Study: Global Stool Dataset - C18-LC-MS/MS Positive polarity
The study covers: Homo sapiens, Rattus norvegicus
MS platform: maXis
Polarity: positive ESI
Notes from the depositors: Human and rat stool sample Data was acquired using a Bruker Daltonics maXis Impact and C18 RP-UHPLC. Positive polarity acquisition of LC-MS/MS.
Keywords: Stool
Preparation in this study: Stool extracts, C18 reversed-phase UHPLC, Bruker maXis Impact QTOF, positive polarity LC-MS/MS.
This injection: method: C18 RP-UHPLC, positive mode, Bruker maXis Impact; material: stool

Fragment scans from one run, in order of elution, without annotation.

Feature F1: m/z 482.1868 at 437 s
121.106 31
145.104 15
149.099 24
151.080 17
173.095 15
175.116 17
180.102 20
189.127 22
215.187 16
258.147 26
270.144 96
271.154 69
272.156 17
277.147 20
282.150 16
298.140 23
300.159 18
314.172 15
392.151 26
404.200 27
480.174 15
482.185 100

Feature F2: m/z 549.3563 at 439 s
134.098 18
180.105 100
181.108 16
255.152 6
257.169 43
258.173 11
300.189 4
424.266 5

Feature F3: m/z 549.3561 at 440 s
120.084 4
132.084 5
134.099 24
180.105 100
181.108 14
257.170 45
258.173 10

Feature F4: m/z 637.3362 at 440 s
180.105 22
345.152 100
346.154 24

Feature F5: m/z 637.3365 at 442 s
180.105 22
181.110 5
325.141 8
345.152 100
346.154 24
347.156 10
635.392 4

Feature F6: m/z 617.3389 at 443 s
146.059 9
148.076 13
166.083 8
168.102 17
180.105 20
198.062 9
202.087 71
203.095 9
311.142 9
313.157 100
314.162 34
315.174 33
316.180 8
323.147 11
325.158 49
326.161 8
327.169 20
329.103 42
329.173 8
401.234 7
492.261 13
617.346 30

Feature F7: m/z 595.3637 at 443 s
180.106 100
181.109 11
303.177 25
304.180 6
345.187 4
470.275 9

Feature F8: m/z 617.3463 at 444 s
146.063 5
148.078 6
149.081 6
180.105 13
202.088 80
203.094 13
281.171 6
311.144 4
313.159 100
313.210 8
314.161 19
315.175 48
316.174 10
325.159 62
326.158 13
327.172 17
328.169 5
329.104 10
492.264 8
617.349 39

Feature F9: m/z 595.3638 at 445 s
180.106 100
181.109 12
303.177 22
304.179 6
470.276 7

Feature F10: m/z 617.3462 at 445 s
146.060 8
148.076 11
180.107 6
188.072 6
202.088 71
203.089 10
281.168 5
283.181 5
311.148 5
313.158 100
314.161 18
315.175 51
316.177 8
325.160 42
326.161 13
327.173 10
328.178 7
329.099 5
367.171 6
492.250 7
493.252 7
617.349 32

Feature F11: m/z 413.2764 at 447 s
125.100 13
130.074 17
145.102 22
147.117 18
170.133 12
191.051 12
199.152 19
213.158 15
214.169 15
219.187 12
243.177 12
253.120 13
253.201 22
263.178 15
271.217 20
271.260 13
277.148 13
303.235 12
411.273 15
411.307 17
411.364 15
413.273 100

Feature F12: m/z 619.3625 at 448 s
148.077 14
180.105 17
202.088 67
203.091 11
313.160 4
315.175 100
316.179 21
327.176 28
328.180 6
619.363 18

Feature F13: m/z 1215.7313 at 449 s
202.088 6
315.176 32
316.178 6
327.176 15
617.344 5
619.363 100
620.365 28
621.368 7

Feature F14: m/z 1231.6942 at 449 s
180.103 6
331.142 5
349.152 9
367.162 10
456.227 18
510.240 48
511.243 12
633.308 9
635.329 100
636.332 41
637.335 12
1229.674 6
1231.699 61

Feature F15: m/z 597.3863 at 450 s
126.095 7
180.110 100
181.110 36
305.194 16

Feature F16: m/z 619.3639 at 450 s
148.077 15
180.106 20
202.089 78
203.092 9
315.176 100
316.179 22
327.176 32
328.179 8
619.363 18

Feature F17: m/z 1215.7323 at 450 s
202.089 8
315.176 35
316.179 6
327.176 17
617.348 5
619.364 100
620.367 33
621.370 8

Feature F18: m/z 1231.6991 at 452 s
331.141 6
349.151 5
367.165 8
456.228 16
466.252 5
510.241 45
511.244 18
633.312 6
635.328 100
636.330 42
637.332 9
1231.699 41

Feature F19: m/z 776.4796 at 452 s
180.106 100
181.109 11
303.177 4
305.192 10
359.205 28
360.204 7
484.293 74
485.296 33
486.299 6

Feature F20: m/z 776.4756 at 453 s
180.106 100
181.108 18
303.174 5
305.190 12
359.204 22
360.206 5
484.292 78
485.297 31

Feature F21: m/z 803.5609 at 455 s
413.274 100
414.278 33
415.284 12

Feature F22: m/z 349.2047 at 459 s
105.070 8
107.013 8
123.084 11
123.118 7
129.071 9
133.071 8
135.083 8
135.136 8
173.938 10
180.104 11
185.114 11
200.133 12
213.128 8
228.179 8
230.089 10
263.144 11
289.204 8
290.134 8
299.145 8
305.751 8
347.254 16
349.205 100

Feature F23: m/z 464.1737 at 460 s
147.115 14
150.104 15
151.077 36
159.120 12
163.145 12
180.101 14
191.108 15
201.087 14
202.096 12
256.129 19
257.137 13
268.128 15
269.134 14
270.144 63
271.150 17
272.153 15
282.142 15
296.156 13
297.167 16
332.268 13
386.190 14
464.173 100

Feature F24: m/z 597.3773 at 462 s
126.094 6
180.105 100
181.107 15
305.190 6
345.187 7
470.274 13
471.275 6
595.356 8

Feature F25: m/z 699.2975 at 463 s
133.067 8
137.029 15
180.104 7
245.173 10
281.137 9
297.126 7
305.213 42
306.217 9
308.131 25
309.212 10
335.215 8
372.148 7
375.276 8
395.223 7
406.218 12
415.288 8
562.266 33
563.275 18
564.269 10
696.457 8
697.478 14
699.298 100

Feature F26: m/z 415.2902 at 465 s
105.072 32
107.089 52
133.103 32
135.120 25
145.102 32
147.120 47
149.135 32
157.103 26
159.119 39
161.135 64
175.151 56
201.167 37
215.182 28
253.203 29
271.209 26
275.205 25
289.227 28
357.286 67
358.288 26
381.324 57
413.279 27
415.291 100

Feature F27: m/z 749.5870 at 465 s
109.104 10
110.109 8
121.105 8
136.082 9
147.114 9
163.151 9
168.112 13
180.104 21
181.124 8
201.128 8
201.167 14
243.215 11
245.217 8
322.282 8
357.173 25
357.283 100
358.175 10
358.290 36
359.224 9
415.285 11
437.202 8
617.331 8

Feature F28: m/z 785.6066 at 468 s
135.119 4
161.135 4
339.275 18
340.279 4
357.287 100
358.290 26
359.293 5
375.298 9

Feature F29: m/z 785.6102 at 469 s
135.120 7
147.119 4
161.136 6
175.151 6
243.215 5
247.174 5
261.189 4
326.261 4
339.275 17
340.284 8
355.269 5
357.286 100
358.291 28
359.295 5
373.284 4
375.298 10
376.301 4

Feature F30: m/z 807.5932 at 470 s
97.110 9
120.081 10
129.101 11
175.097 9
180.104 14
192.107 10
305.205 8
389.312 8
411.264 31
412.267 19
413.278 100
414.276 45
415.293 100
416.290 21
416.384 8
417.232 12
417.306 11
418.286 9
431.288 8
454.208 8
471.292 8
494.284 10

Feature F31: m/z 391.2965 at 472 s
105.073 9
107.089 9
119.089 11
133.104 12
145.105 71
147.120 18
149.136 25
159.120 16
161.136 11
185.136 9
187.152 10
199.153 25
201.169 21
213.168 19
215.185 22
227.184 12
309.266 100
310.268 18
319.250 10
337.261 22
355.272 49
356.274 10

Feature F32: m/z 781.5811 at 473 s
309.266 53
310.268 11
337.261 16
338.264 4
355.273 78
356.275 17
373.284 100
374.286 20
391.295 39
392.297 9

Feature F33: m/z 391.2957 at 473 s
107.088 9
119.088 11
133.104 12
145.105 65
147.120 17
149.136 24
159.120 16
161.136 12
173.135 10
185.136 9
199.153 26
201.168 20
213.168 19
215.184 23
227.184 11
245.158 9
309.265 100
310.268 21
319.249 9
337.261 21
355.272 42
356.275 10

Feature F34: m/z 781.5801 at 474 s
145.104 5
215.184 4
309.265 57
310.268 19
319.248 4
337.260 26
338.263 7
355.272 88
356.275 24
357.277 4
373.283 100
374.285 29
375.290 4
391.293 43
392.297 12

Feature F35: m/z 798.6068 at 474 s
309.263 23
310.267 7
337.261 12
355.271 41
356.274 11
373.283 92
374.284 22
375.290 6
391.293 100
392.296 29
401.260 6
401.765 4
409.186 5
410.265 9
410.772 8
413.275 52
605.413 10
605.913 7

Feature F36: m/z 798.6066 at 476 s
309.263 18
310.267 9
337.260 11
355.270 36
356.274 11
373.282 79
374.286 18
391.293 100
392.297 28
393.298 6
401.265 7
407.252 5
408.317 4
409.186 10
410.268 6
411.266 6
413.275 62
605.410 4
605.914 8

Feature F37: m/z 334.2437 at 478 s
107.052 2
112.077 7
120.137 1
123.047 28
124.050 2
133.105 1
134.101 1
135.115 1
137.063 2
147.083 2
149.064 2
170.156 2
176.079 2
189.129 1
196.167 1
210.194 1
224.206 2
224.245 2
235.049 1
249.150 2
332.220 2
334.244 100

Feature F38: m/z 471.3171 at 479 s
91.059 18
105.071 19
109.103 19
119.088 20
135.118 19
137.098 17
149.134 22
161.136 17
163.079 26
163.148 18
165.098 21
173.135 19
175.154 18
411.258 37
413.273 37
414.270 17
427.234 23
433.240 20
445.253 32
469.209 18
469.337 25
471.316 100

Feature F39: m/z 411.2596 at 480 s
117.069 1
121.103 1
145.104 1
149.101 2
151.112 1
157.103 1
159.120 1
161.104 1
171.120 1
197.135 2
199.156 1
211.151 2
215.193 1
239.188 1
251.189 1
261.191 1
301.218 1
353.257 1
374.276 1
395.304 1
409.261 1
411.259 100

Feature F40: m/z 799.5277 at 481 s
411.259 100
412.263 26
413.273 10

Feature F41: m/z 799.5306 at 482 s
411.260 100
412.264 34
413.272 18

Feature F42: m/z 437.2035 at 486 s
119.090 7
123.118 6
134.124 7
149.132 9
153.092 7
159.120 8
161.136 8
169.107 7
185.142 9
211.151 6
227.148 7
243.141 6
265.148 7
266.154 6
283.164 7
295.209 6
323.194 12
357.243 7
359.723 6
377.276 8
381.329 8
437.204 100

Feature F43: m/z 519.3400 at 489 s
99.045 15
121.066 19
124.074 14
135.118 17
136.113 16
141.072 14
152.119 14
180.112 15
239.068 17
253.153 15
279.164 21
283.111 14
311.073 13
389.830 13
447.243 16
458.110 14
469.337 13
499.386 16
500.348 15
501.334 28
517.348 38
519.339 100

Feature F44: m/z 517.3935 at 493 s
107.085 3
161.101 4
173.136 6
180.102 4
194.126 3
197.134 5
206.998 3
233.155 4
251.135 4
261.151 4
279.164 5
307.197 4
315.254 3
325.221 4
353.198 4
427.326 4
472.378 4
487.385 14
488.389 7
501.333 4
515.378 13
517.394 100

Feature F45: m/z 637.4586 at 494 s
121.103 4
165.130 6
191.146 4
255.216 19
256.218 4
273.226 40
274.229 9
283.211 7
301.222 26
302.225 7
319.233 100
320.237 24

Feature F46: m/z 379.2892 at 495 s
105.072 25
107.085 20
123.056 22
133.104 26
134.106 20
145.104 29
147.118 33
148.122 23
159.116 28
163.088 19
173.136 31
177.132 22
188.156 18
251.089 20
255.219 25
304.179 19
357.181 30
364.195 46
364.280 21
375.191 29
377.263 21
379.287 100

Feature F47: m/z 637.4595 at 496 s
121.103 5
139.112 4
147.118 6
165.130 5
191.148 6
193.125 5
255.215 23
256.217 5
273.227 48
274.228 9
283.210 7
301.220 29
302.225 6
319.233 100
320.236 18
321.240 4
357.286 4

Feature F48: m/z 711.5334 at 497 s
133.103 4
161.137 6
175.150 4
181.125 4
189.166 4
201.166 6
215.181 7
221.154 6
257.228 4
261.186 4
273.224 6
275.207 5
301.219 5
319.232 35
320.236 10
321.210 5
321.235 4
339.273 8
357.285 100
358.287 31

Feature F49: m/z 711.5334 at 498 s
101.060 7
173.130 7
175.153 10
180.105 9
181.128 7
189.163 7
215.184 8
221.158 8
226.091 7
243.174 8
247.179 8
263.238 7
273.227 10
275.202 13
281.249 9
283.102 9
319.231 19
320.236 19
339.267 11
351.190 7
357.285 100
358.289 31

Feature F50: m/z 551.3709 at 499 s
124.077 7
136.115 59
137.119 7
180.105 100
181.108 14
259.185 46
260.187 7
301.197 10
305.192 6
426.283 12

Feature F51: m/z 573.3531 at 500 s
146.062 20
148.075 24
150.125 9
162.111 17
202.087 100
203.090 18
223.177 9
233.198 10
239.144 9
277.226 11
281.166 17
315.175 87
316.176 16
323.179 10
327.174 45
328.174 11
349.146 9
475.327 10
509.311 9
536.293 9
571.414 9
573.357 48

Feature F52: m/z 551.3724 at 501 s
123.117 4
124.080 6
134.099 6
136.114 32
137.120 8
180.105 100
181.107 13
189.168 4
231.095 4
235.176 4
259.184 47
260.191 7
301.199 6
305.192 5
426.286 16
427.290 5

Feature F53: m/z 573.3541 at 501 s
116.059 14
135.118 12
146.059 27
148.078 15
149.132 17
168.103 19
202.089 65
281.172 15
307.190 14
313.158 20
315.173 100
316.171 26
325.165 18
327.172 40
335.221 16
350.185 14
355.242 13
357.277 19
508.270 12
571.287 13
571.355 13
573.356 27

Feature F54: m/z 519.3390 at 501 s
133.103 19
157.109 17
159.121 31
161.138 31
185.137 15
193.128 17
211.154 18
223.175 17
251.124 18
259.177 17
269.203 13
309.205 13
416.292 16
431.254 37
449.262 16
459.345 15
475.326 13
485.288 16
516.382 14
517.395 100
517.536 13
519.341 87

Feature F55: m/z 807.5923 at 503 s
357.287 10
415.292 100
416.295 29
417.296 5
433.302 14
434.306 4

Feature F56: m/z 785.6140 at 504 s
195.142 4
215.183 5
339.276 13
357.290 100
358.290 44
359.293 5
375.297 5

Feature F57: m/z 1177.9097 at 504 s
339.275 10
357.290 100
358.291 53
359.293 5
375.298 32
376.301 7
785.613 24
786.613 11

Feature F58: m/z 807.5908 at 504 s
357.285 10
415.291 100
416.294 27
433.301 14
434.305 4

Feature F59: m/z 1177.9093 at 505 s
339.275 7
357.288 100
358.290 26
375.297 17
376.300 5
785.610 11
786.612 5

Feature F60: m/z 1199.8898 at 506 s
413.274 11
415.291 100
416.294 30
433.301 15
807.591 17
808.592 7

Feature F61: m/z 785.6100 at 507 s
337.258 4
339.275 10
355.270 13
356.273 4
357.287 100
358.290 26
373.283 7

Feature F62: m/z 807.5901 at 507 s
413.275 100
414.278 45
415.289 55
416.293 13
433.301 6

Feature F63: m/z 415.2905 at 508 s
105.073 5
119.088 14
135.119 8
145.103 5
147.120 9
159.118 9
161.135 5
167.110 5
201.170 6
203.148 5
211.148 5
215.184 11
225.167 6
261.192 11
267.213 5
319.246 5
337.255 7
355.270 19
357.284 10
373.279 5
413.275 100
415.288 41
